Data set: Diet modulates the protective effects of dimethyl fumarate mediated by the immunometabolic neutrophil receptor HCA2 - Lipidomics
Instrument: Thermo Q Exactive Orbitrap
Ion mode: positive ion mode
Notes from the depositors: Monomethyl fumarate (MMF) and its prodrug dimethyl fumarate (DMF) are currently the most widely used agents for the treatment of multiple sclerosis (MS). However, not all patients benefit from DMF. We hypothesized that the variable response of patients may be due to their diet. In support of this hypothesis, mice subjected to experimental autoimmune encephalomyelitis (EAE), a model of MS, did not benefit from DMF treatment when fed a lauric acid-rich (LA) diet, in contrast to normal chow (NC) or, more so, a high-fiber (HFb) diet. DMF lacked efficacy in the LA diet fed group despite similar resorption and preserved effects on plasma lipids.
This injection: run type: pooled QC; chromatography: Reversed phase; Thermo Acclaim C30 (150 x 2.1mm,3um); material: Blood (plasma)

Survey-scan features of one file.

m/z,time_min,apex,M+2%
926.586,11.65,6.4e6,-
836.700,11.65,5.1e6,-
752.560,11.65,3.0e6,-
846.636,11.65,2.7e6,-
874.572,11.65,2.7e6,-
1602.139,11.65,2.5e6,-
884.615,11.65,2.2e6,-
1226.890,11.65,2.1e6,-
1442.874,11.65,1.1e6,-
684.558,11.65,1.1e6,-
1694.208,11.71,9.3e6,60
1556.164,11.71,6.3e6,51
1610.216,11.71,5.8e6,34
1621.196,11.71,5.8e6,-
796.584,11.71,5.6e6,-
982.689,11.71,3.3e6,-
1264.404,11.71,2.9e6,-
1239.395,11.71,2.5e6,-
1632.221,11.71,2.5e6,96
1578.143,11.71,2.4e6,-
1645.701,11.71,2.4e6,-
1657.704,11.71,2.1e6,-
1624.679,11.71,1.9e6,-
1668.194,11.71,1.6e6,-
1656.235,11.71,1.6e6,-
1251.396,11.71,1.5e6,-
836.111,11.71,1.3e6,-
1298.898,11.71,1.2e6,-
1273.891,11.71,1.0e6,-
2055.984,11.71,9.9e5,-
1679.691,11.71,9.9e5,-
2087.994,11.71,9.4e5,-
1233.901,11.71,9.3e5,-
1701.191,11.71,9.2e5,-
766.572,11.71,9.1e5,-
631.565,11.71,9.0e5,-
1712.180,11.71,8.5e5,-
1704.179,11.71,7.7e5,-
1613.688,11.71,6.9e5,-
754.617,11.71,6.8e5,-
1586.213,11.77,4.9e6,-
1659.714,11.77,3.9e6,-
1660.225,11.77,3.8e6,-
1670.709,11.77,3.5e6,-
1609.197,11.77,2.5e6,-
2077.013,11.77,2.2e6,-
2482.811,11.77,2.2e6,-
1682.710,11.77,2.1e6,-
2077.513,11.77,2.1e6,-
2064.506,11.77,2.1e6,-
1738.194,11.77,1.9e6,62
2066.011,11.77,1.8e6,-
1634.708,11.77,1.4e6,-
1692.201,11.77,1.4e6,-
1654.205,11.77,1.4e6,-
1681.194,11.77,1.3e6,-
2051.499,11.77,1.2e6,-
1639.697,11.77,1.1e6,-
1687.180,11.77,1.1e6,-
2069.992,11.77,1.1e6,-
1286.395,11.77,1.0e6,-
1726.190,11.77,9.7e5,-
2046.493,11.77,9.5e5,-
1641.682,11.77,9.4e5,-
1621.696,11.77,6.9e5,-
1221.396,11.77,6.3e5,-
797.655,11.83,4.4e6,-
1588.165,11.83,4.3e6,58
1240.401,11.83,3.6e6,-
1714.193,11.83,2.0e6,66
842.602,11.83,1.7e6,-
847.097,11.83,1.7e6,-
1630.209,11.83,1.6e6,-
798.542,11.83,1.6e6,-
635.541,11.83,1.5e6,-
824.110,11.83,1.2e6,-
1261.387,11.83,6.7e5,-
1232.397,11.83,5.2e5,-
790.611,11.89,6.9e6,-
850.571,11.89,2.3e6,-
1532.201,11.89,1.8e6,60
835.100,11.89,1.4e6,-
1607.222,11.89,1.2e6,-
994.573,11.89,6.4e5,-
902.586,11.94,1.2e7,18
742.573,11.94,8.7e6,-
816.588,11.94,3.1e6,-
1558.215,11.94,2.5e6,-
613.556,11.94,2.5e6,-
1554.183,11.94,1.7e6,-
1583.211,11.94,1.3e6,-
1605.199,11.94,1.0e6,-
829.604,11.94,7.7e5,-
1194.391,11.94,5.6e5,-
1580.199,11.98,2.7e6,-
1636.226,11.98,1.8e6,38
970.574,11.98,1.8e6,-
848.652,11.98,1.3e6,-
1207.398,11.98,1.2e6,-
872.653,11.98,1.2e6,-
